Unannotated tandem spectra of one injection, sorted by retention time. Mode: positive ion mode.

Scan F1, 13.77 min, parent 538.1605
m=73.0475 h=26
m=91.0580 h=48
m=149.0449 h=16
m=167.0556 h=62
m=169.0519 h=18
m=299.0618 h=72
m=300.0627 h=35
m=301.0598 h=100
m=346.9749 h=28
m=417.0337 h=17

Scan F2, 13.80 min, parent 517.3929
m=197.0116 h=29
m=198.9908 h=22
m=213.0066 h=41
m=214.9861 h=46
m=229.0018 h=100
m=232.9961 h=23
m=239.0587 h=17
m=247.0124 h=36
m=257.0330 h=15
m=517.3921 h=29

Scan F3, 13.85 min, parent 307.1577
m=197.0119 h=36
m=198.9909 h=19
m=213.0070 h=49
m=214.9860 h=50
m=225.0434 h=21
m=229.0017 h=100
m=232.9970 h=23
m=239.0589 h=18
m=247.0127 h=38
m=257.0331 h=20

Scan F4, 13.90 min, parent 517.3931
m=197.0118 h=29
m=198.9912 h=18
m=213.0068 h=41
m=214.9861 h=53
m=229.0018 h=100
m=232.9967 h=26
m=239.0581 h=14
m=247.0123 h=34
m=257.0327 h=16
m=517.3913 h=26

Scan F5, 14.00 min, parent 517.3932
m=197.0120 h=30
m=198.9915 h=22
m=213.0069 h=41
m=214.9862 h=53
m=229.0017 h=100
m=232.9966 h=21
m=239.0589 h=15
m=247.0125 h=34
m=257.0332 h=15
m=517.3932 h=26

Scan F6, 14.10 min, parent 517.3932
m=197.0118 h=30
m=198.9911 h=17
m=213.0068 h=44
m=214.9861 h=46
m=229.0017 h=100
m=232.9966 h=22
m=239.0591 h=17
m=247.0124 h=34
m=257.0333 h=15
m=517.3918 h=28

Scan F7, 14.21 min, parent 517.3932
m=197.0120 h=30
m=198.9913 h=20
m=213.0070 h=36
m=214.9861 h=47
m=229.0018 h=100
m=232.9967 h=22
m=239.0585 h=16
m=247.0124 h=32
m=257.0326 h=17
m=517.3926 h=22

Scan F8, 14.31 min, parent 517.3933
m=197.0119 h=32
m=198.9913 h=18
m=213.0069 h=37
m=214.9861 h=50
m=229.0018 h=100
m=232.9962 h=24
m=239.0589 h=15
m=247.0120 h=32
m=257.0327 h=15
m=517.3916 h=25

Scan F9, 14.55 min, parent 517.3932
m=197.0118 h=31
m=198.9913 h=19
m=213.0067 h=40
m=214.9860 h=50
m=229.0018 h=100
m=232.9968 h=23
m=247.0123 h=37
m=255.0533 h=15
m=257.0332 h=18
m=517.3920 h=31

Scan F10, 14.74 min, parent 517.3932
m=197.0119 h=29
m=198.9909 h=20
m=213.0068 h=48
m=214.9861 h=53
m=229.0018 h=100
m=232.9968 h=21
m=239.0586 h=17
m=247.0122 h=37
m=257.0334 h=19
m=517.3915 h=32

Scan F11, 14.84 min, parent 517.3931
m=55.0186 h=13
m=197.0118 h=29
m=198.9912 h=17
m=213.0065 h=41
m=214.9861 h=50
m=229.0015 h=100
m=232.9966 h=23
m=239.0588 h=15
m=247.0121 h=34
m=517.3910 h=20

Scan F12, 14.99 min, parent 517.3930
m=197.0120 h=32
m=198.9909 h=19
m=213.0069 h=42
m=214.9860 h=51
m=229.0017 h=100
m=232.9966 h=22
m=247.0122 h=35
m=255.0540 h=15
m=257.0324 h=17
m=517.3910 h=29

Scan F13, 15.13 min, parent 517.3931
m=197.0116 h=31
m=198.9911 h=19
m=213.0067 h=41
m=214.9861 h=48
m=229.0017 h=100
m=232.9964 h=22
m=239.0580 h=15
m=247.0124 h=37
m=257.0334 h=16
m=517.3917 h=23

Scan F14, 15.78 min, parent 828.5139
m=308.8083 h=54
m=326.8188 h=29
m=336.8020 h=21
m=398.7481 h=17
m=408.7325 h=22
m=426.7458 h=33
m=464.6880 h=19
m=498.6746 h=100
m=526.6667 h=20
m=554.6645 h=96

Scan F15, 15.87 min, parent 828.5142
m=308.8089 h=55
m=326.8177 h=30
m=336.8017 h=28
m=408.7317 h=23
m=426.7445 h=37
m=430.7369 h=17
m=498.6728 h=99
m=526.6709 h=34
m=530.6611 h=16
m=554.6626 h=100

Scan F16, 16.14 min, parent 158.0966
m=72.9378 h=15
m=78.9977 h=12
m=97.0081 h=33
m=106.9924 h=30
m=111.9688 h=15
m=116.9722 h=20
m=125.0028 h=100
m=129.9791 h=18
m=152.9706 h=20
m=158.0966 h=55

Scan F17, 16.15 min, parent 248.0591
m=180.8884 h=10
m=181.8888 h=9
m=198.8912 h=5
m=208.8833 h=17
m=209.8842 h=39
m=224.9274 h=13
m=225.0430 h=19
m=226.8938 h=45
m=227.8949 h=100
m=237.8794 h=6

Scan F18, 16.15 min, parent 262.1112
m=117.9589 h=28
m=207.8992 h=63
m=208.8830 h=31
m=225.9097 h=28
m=226.8938 h=100
m=235.8940 h=23
m=239.0950 h=44
m=240.9093 h=24
m=241.9109 h=60
m=253.9054 h=31

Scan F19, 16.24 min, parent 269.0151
m=73.0473 h=50
m=91.0577 h=57
m=92.0574 h=25
m=93.0545 h=29
m=115.9227 h=28
m=137.8216 h=27
m=143.0122 h=24
m=248.0708 h=28
m=254.9602 h=54
m=266.9992 h=100

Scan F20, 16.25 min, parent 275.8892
m=131.9744 h=11
m=180.8887 h=19
m=208.8834 h=38
m=221.9154 h=14
m=226.8939 h=100
m=237.9126 h=7
m=240.9101 h=14
m=252.8716 h=20
m=255.9258 h=11
m=265.9053 h=25

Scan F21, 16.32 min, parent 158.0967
m=57.9356 h=7
m=72.0815 h=4
m=75.9460 h=7
m=93.9565 h=6
m=116.9723 h=100
m=131.9957 h=11
m=134.9589 h=8
m=148.9622 h=6
m=152.9695 h=42
m=158.0967 h=33

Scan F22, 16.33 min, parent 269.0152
m=53.1592 h=26
m=62.9824 h=32
m=67.5881 h=23
m=98.3765 h=28
m=157.3286 h=31
m=219.6079 h=100
m=266.9988 h=44

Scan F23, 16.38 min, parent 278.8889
m=180.8882 h=7
m=208.8834 h=14
m=219.0527 h=16
m=222.8992 h=53
m=226.8938 h=31
m=240.9095 h=100
m=240.9373 h=7
m=250.8947 h=16
m=268.9047 h=35
m=278.8889 h=16

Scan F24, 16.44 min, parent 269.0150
m=73.0474 h=28
m=91.0575 h=74
m=150.9691 h=30
m=181.1500 h=30
m=190.0692 h=27
m=219.0038 h=69
m=240.9076 h=43
m=254.9586 h=35
m=256.1164 h=31
m=266.9987 h=100

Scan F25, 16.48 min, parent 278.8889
m=208.8836 h=17
m=219.0581 h=13
m=222.8992 h=43
m=226.8937 h=33
m=240.9096 h=100
m=250.8936 h=15
m=258.8651 h=11
m=268.9045 h=33
m=270.8651 h=9
m=278.8887 h=14

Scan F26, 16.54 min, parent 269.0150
m=73.0473 h=35
m=79.1133 h=14
m=91.0579 h=16
m=224.0625 h=22
m=240.9112 h=20
m=244.8882 h=16
m=254.9619 h=46
m=263.9068 h=25
m=266.9987 h=100

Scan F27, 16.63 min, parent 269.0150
m=73.0476 h=20
m=91.0578 h=32
m=253.9543 h=24
m=254.9621 h=44
m=266.9984 h=100

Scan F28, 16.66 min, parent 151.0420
m=67.0553 h=31
m=69.0579 h=43
m=81.0704 h=66
m=95.0859 h=94
m=109.0651 h=100
m=109.1016 h=50
m=123.0805 h=47
m=151.0405 h=64

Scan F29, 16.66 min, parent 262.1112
m=73.0476 h=33
m=91.0580 h=54
m=221.0840 h=9
m=224.0593 h=4
m=224.9453 h=2
m=239.0671 h=3
m=239.0953 h=100
m=239.1239 h=2

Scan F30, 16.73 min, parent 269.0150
m=73.0470 h=51
m=91.0576 h=40
m=103.8758 h=15
m=188.0877 h=20
m=188.8039 h=17
m=254.9622 h=41
m=266.9979 h=100

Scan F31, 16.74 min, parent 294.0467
m=58.0734 h=6
m=225.2661 h=6
m=239.0965 h=10
m=252.9831 h=6
m=268.9819 h=7
m=269.0150 h=100
m=271.0309 h=40
m=285.0092 h=36
m=287.0263 h=14
m=294.0455 h=8

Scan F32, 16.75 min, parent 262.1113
m=73.0476 h=34
m=91.0580 h=52
m=221.0852 h=8
m=239.0953 h=100

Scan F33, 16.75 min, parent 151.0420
m=69.0581 h=100
m=73.0472 h=54
m=81.0702 h=60
m=91.0584 h=51
m=95.0861 h=82
m=100.9363 h=99
m=109.0651 h=82
m=109.1016 h=60
m=123.0801 h=73
m=151.0417 h=84

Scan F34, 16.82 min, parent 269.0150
m=72.0589 h=19
m=73.0474 h=44
m=91.0575 h=58
m=166.9060 h=20
m=254.9613 h=70
m=266.9978 h=100

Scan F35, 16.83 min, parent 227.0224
m=69.0704 h=100
m=171.1181 h=71
m=224.1093 h=82

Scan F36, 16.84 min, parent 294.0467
m=165.8816 h=5
m=239.0968 h=7
m=239.1700 h=5
m=252.9868 h=6
m=256.3001 h=6
m=268.9811 h=7
m=269.0147 h=100
m=271.0301 h=27
m=285.0096 h=44
m=294.0480 h=14

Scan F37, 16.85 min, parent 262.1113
m=73.0476 h=37
m=75.0269 h=2
m=91.0580 h=57
m=221.0849 h=9
m=224.7932 h=2
m=239.0954 h=100
m=239.1246 h=3

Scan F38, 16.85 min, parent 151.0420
m=69.0581 h=67
m=73.0475 h=40
m=82.0533 h=42
m=93.0546 h=45
m=95.0862 h=69
m=100.9360 h=52
m=109.0651 h=100
m=109.1014 h=50
m=123.0802 h=59
m=151.0416 h=52

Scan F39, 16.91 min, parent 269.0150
m=73.0472 h=39
m=75.0447 h=23
m=91.0574 h=70
m=125.9961 h=20
m=196.9884 h=24
m=228.9995 h=21
m=254.9614 h=69
m=266.9977 h=100

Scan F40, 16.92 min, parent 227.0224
m=111.9717 h=15
m=126.0637 h=14
m=217.2552 h=100

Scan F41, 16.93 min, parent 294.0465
m=204.0156 h=5
m=220.2572 h=5
m=268.9818 h=4
m=269.0147 h=100
m=271.0298 h=32
m=285.0096 h=40
m=287.0255 h=9
m=294.0456 h=8

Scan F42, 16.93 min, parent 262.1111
m=73.0475 h=33
m=91.0580 h=53
m=114.0740 h=2
m=221.0845 h=9
m=239.0951 h=100

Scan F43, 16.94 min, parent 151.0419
m=67.0547 h=29
m=69.0578 h=36
m=81.0707 h=41
m=93.0543 h=40
m=95.0863 h=34
m=100.9362 h=100
m=109.0649 h=77
m=109.1012 h=38
m=123.0808 h=46
m=151.0411 h=79

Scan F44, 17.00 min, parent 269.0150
m=73.0474 h=38
m=74.9309 h=15
m=91.0574 h=50
m=146.0729 h=15
m=228.9986 h=17
m=230.9981 h=15
m=254.9612 h=49
m=266.9988 h=100

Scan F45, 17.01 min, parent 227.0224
m=69.9217 h=40
m=124.9929 h=43
m=129.9243 h=42
m=220.9183 h=53
m=221.2786 h=100

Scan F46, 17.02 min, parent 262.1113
m=73.0475 h=33
m=91.0580 h=53
m=221.0844 h=7
m=239.0953 h=100

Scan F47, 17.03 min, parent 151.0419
m=69.0580 h=54
m=81.0703 h=38
m=91.0581 h=42
m=93.0550 h=60
m=95.0863 h=39
m=100.9360 h=100
m=109.0654 h=82
m=109.1018 h=43
m=123.0801 h=50
m=151.0419 h=75

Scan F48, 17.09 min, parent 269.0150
m=73.0475 h=37
m=91.0576 h=28
m=103.0598 h=14
m=133.9624 h=15
m=187.2254 h=14
m=195.1730 h=15
m=254.9617 h=40
m=266.9967 h=100

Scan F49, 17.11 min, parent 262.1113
m=73.0475 h=34
m=91.0580 h=61
m=221.0845 h=11
m=239.0670 h=3
m=239.0952 h=100

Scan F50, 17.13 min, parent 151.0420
m=81.0706 h=35
m=93.0547 h=67
m=95.0859 h=71
m=100.9360 h=100
m=109.0652 h=89
m=109.1020 h=40
m=123.0809 h=36
m=133.0650 h=45
m=151.0425 h=89

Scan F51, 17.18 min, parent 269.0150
m=73.0474 h=35
m=91.0576 h=43
m=217.1088 h=14
m=219.8308 h=16
m=219.8522 h=54
m=230.9971 h=17
m=254.9616 h=45
m=266.9990 h=100

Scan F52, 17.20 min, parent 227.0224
m=51.7311 h=23
m=129.1080 h=26
m=174.4328 h=29
m=219.6997 h=100

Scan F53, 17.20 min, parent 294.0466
m=51.9085 h=4
m=107.8639 h=5
m=224.0658 h=10
m=239.0957 h=6
m=268.9819 h=6
m=269.0149 h=100
m=271.0306 h=33
m=285.0098 h=38
m=294.0461 h=13

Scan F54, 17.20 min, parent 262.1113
m=73.0475 h=29
m=91.0580 h=52
m=93.0372 h=2
m=217.2553 h=9
m=221.0852 h=8
m=239.0669 h=3
m=239.0953 h=100

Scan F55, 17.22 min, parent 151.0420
m=69.0581 h=44
m=81.0705 h=53
m=91.0584 h=34
m=93.0549 h=40
m=95.0858 h=50
m=100.9361 h=100
m=109.0652 h=89
m=109.1018 h=56
m=123.0806 h=45
m=151.0419 h=87

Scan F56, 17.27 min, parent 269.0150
m=53.0098 h=15
m=53.9481 h=14
m=68.9193 h=18
m=73.0471 h=51
m=91.0578 h=46
m=220.1922 h=58
m=253.9554 h=24
m=254.9620 h=49
m=266.9992 h=100

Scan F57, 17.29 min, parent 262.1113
m=73.0475 h=35
m=91.0580 h=53
m=221.0847 h=12
m=239.0953 h=100
m=239.1239 h=3

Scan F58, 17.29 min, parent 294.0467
m=211.1406 h=5
m=224.0652 h=8
m=225.9989 h=5
m=239.0957 h=7
m=268.9821 h=5
m=269.0145 h=100
m=271.0300 h=27
m=285.0104 h=36
m=287.0271 h=7
m=294.0475 h=18

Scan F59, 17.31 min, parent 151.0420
m=81.0705 h=39
m=93.0548 h=34
m=93.0697 h=29
m=95.0859 h=48
m=100.9360 h=65
m=109.0656 h=62
m=109.1010 h=26
m=114.8773 h=28
m=123.0811 h=36
m=151.0419 h=100

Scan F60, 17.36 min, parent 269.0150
m=53.0371 h=13
m=73.0475 h=29
m=89.9163 h=14
m=91.0577 h=46
m=171.0871 h=15
m=216.8999 h=92
m=253.9540 h=18
m=254.9624 h=45
m=266.9981 h=100

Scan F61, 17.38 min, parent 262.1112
m=73.0475 h=35
m=91.0580 h=62
m=221.0847 h=10
m=223.0636 h=2
m=239.0540 h=2
m=239.0669 h=3
m=239.0952 h=100

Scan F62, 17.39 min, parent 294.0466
m=106.1252 h=5
m=124.1245 h=5
m=268.9829 h=10
m=269.0148 h=100
m=271.0299 h=40
m=285.0106 h=37
m=286.2594 h=5
m=287.0256 h=7
m=294.0482 h=13

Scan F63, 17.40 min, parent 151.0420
m=69.0583 h=45
m=81.0706 h=46
m=93.0376 h=46
m=93.0547 h=53
m=95.0862 h=65
m=100.9360 h=92
m=105.0702 h=49
m=109.0652 h=83
m=109.1014 h=60
m=151.0421 h=100

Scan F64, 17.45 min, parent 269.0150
m=73.0471 h=48
m=91.0578 h=45
m=93.0545 h=19
m=212.1499 h=18
m=224.0541 h=24
m=229.0003 h=27
m=254.9619 h=56
m=266.9983 h=100

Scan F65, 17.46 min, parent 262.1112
m=73.0475 h=31
m=91.0580 h=57
m=221.0845 h=10
m=239.0671 h=3
m=239.0953 h=100

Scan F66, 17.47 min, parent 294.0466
m=118.9881 h=5
m=138.1757 h=5
m=224.1207 h=10
m=226.0182 h=5
m=269.0147 h=100
m=270.9988 h=7
m=271.0296 h=36
m=285.0099 h=46
m=287.0242 h=7
m=294.0475 h=14

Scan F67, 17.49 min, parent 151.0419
m=69.0581 h=41
m=93.0547 h=44
m=95.0861 h=57
m=100.9361 h=100
m=105.0705 h=47
m=109.0653 h=53
m=109.1014 h=39
m=123.0807 h=44
m=133.1018 h=37
m=151.0415 h=65

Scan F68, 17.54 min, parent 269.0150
m=54.9821 h=14
m=73.0472 h=52
m=91.0574 h=50
m=93.0541 h=17
m=224.0469 h=19
m=229.0000 h=20
m=230.9990 h=19
m=254.9612 h=45
m=266.9985 h=100

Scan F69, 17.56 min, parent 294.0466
m=64.9044 h=5
m=224.1210 h=7
m=266.9981 h=9
m=268.9824 h=8
m=269.0145 h=100
m=270.9956 h=9
m=271.0299 h=34
m=275.7403 h=6
m=285.0112 h=49
m=294.0464 h=19

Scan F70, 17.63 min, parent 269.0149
m=73.0474 h=25
m=91.0576 h=59
m=107.1299 h=14
m=253.9541 h=21
m=254.9623 h=56
m=266.9992 h=100

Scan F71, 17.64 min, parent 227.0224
m=91.8749 h=13
m=202.0003 h=14
m=216.8973 h=100

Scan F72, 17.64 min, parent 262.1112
m=73.0475 h=31
m=91.0579 h=54
m=221.0845 h=9
m=239.0670 h=3
m=239.0952 h=100

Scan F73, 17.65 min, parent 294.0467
m=181.0864 h=4
m=219.8542 h=15
m=252.9834 h=5
m=268.9825 h=5
m=269.0149 h=100
m=271.0307 h=42
m=285.0110 h=34
m=294.0478 h=11

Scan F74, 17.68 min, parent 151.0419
m=75.0444 h=42
m=81.0706 h=55
m=91.0581 h=62
m=95.0863 h=52
m=100.9360 h=100
m=105.0706 h=45
m=109.0652 h=76
m=109.1016 h=77
m=123.0812 h=42
m=151.0421 h=94

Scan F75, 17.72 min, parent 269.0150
m=73.0472 h=32
m=91.0575 h=46
m=230.9977 h=18
m=253.9539 h=15
m=254.9618 h=42
m=266.9991 h=100

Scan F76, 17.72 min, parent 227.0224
m=68.0065 h=76
m=69.0710 h=77
m=114.9621 h=100
m=209.0333 h=78

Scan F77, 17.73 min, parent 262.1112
m=73.0475 h=32
m=91.0580 h=51
m=216.8796 h=7
m=216.9060 h=4
m=221.0851 h=10
m=223.0656 h=2
m=239.0952 h=100
m=239.1243 h=2

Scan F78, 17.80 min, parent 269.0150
m=55.9144 h=14
m=56.9961 h=14
m=73.0472 h=40
m=80.8940 h=15
m=91.0574 h=49
m=93.0544 h=26
m=96.1293 h=15
m=98.9146 h=14
m=254.9620 h=46
m=266.9986 h=100

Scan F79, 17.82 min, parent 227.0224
m=63.1755 h=23
m=100.1971 h=24
m=209.0306 h=25
m=219.5986 h=100

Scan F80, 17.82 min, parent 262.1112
m=73.0475 h=30
m=91.0580 h=50
m=114.0737 h=2
m=216.8811 h=7
m=216.9064 h=3
m=221.0843 h=10
m=239.0952 h=100

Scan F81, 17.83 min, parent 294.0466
m=224.0651 h=8
m=239.0955 h=5
m=251.7699 h=5
m=268.9831 h=6
m=269.0146 h=100
m=271.0297 h=29
m=285.0107 h=40
m=287.0256 h=7
m=294.0457 h=8

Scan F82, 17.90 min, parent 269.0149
m=57.0259 h=15
m=69.8795 h=17
m=91.0575 h=72
m=223.1501 h=16
m=230.9979 h=25
m=254.9611 h=70
m=266.9976 h=100

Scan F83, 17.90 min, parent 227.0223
m=53.6052 h=22
m=60.0287 h=25
m=61.8110 h=25
m=69.0706 h=27
m=72.8264 h=24
m=107.3976 h=27
m=122.6750 h=25
m=154.4948 h=25
m=187.4974 h=28
m=219.5985 h=100

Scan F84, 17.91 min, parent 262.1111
m=73.0475 h=32
m=91.0579 h=52
m=114.0736 h=2
m=216.8801 h=7
m=216.9062 h=3
m=221.0835 h=10
m=239.0951 h=100

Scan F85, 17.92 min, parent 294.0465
m=86.0124 h=4
m=224.0681 h=9
m=268.9823 h=5
m=269.0147 h=100
m=271.0001 h=7
m=271.0304 h=32
m=285.0093 h=45
m=294.0464 h=16

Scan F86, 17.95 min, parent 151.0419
m=69.0581 h=44
m=81.0702 h=30
m=91.0579 h=33
m=93.0376 h=30
m=95.0860 h=36
m=100.9360 h=100
m=109.0655 h=53
m=109.1019 h=43
m=123.0803 h=53
m=151.0424 h=92

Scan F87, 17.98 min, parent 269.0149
m=69.0382 h=16
m=73.0472 h=34
m=91.0575 h=52
m=220.1955 h=32
m=225.0585 h=16
m=254.9621 h=54
m=266.9979 h=100

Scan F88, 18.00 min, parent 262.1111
m=73.0475 h=33
m=91.0579 h=52
m=114.0735 h=2
m=221.0843 h=9
m=239.0668 h=3
m=239.0951 h=100

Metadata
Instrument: Q Exactive HF
Study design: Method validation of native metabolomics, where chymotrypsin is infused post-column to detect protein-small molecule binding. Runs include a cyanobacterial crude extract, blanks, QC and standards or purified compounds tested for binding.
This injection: run type: blank
Title: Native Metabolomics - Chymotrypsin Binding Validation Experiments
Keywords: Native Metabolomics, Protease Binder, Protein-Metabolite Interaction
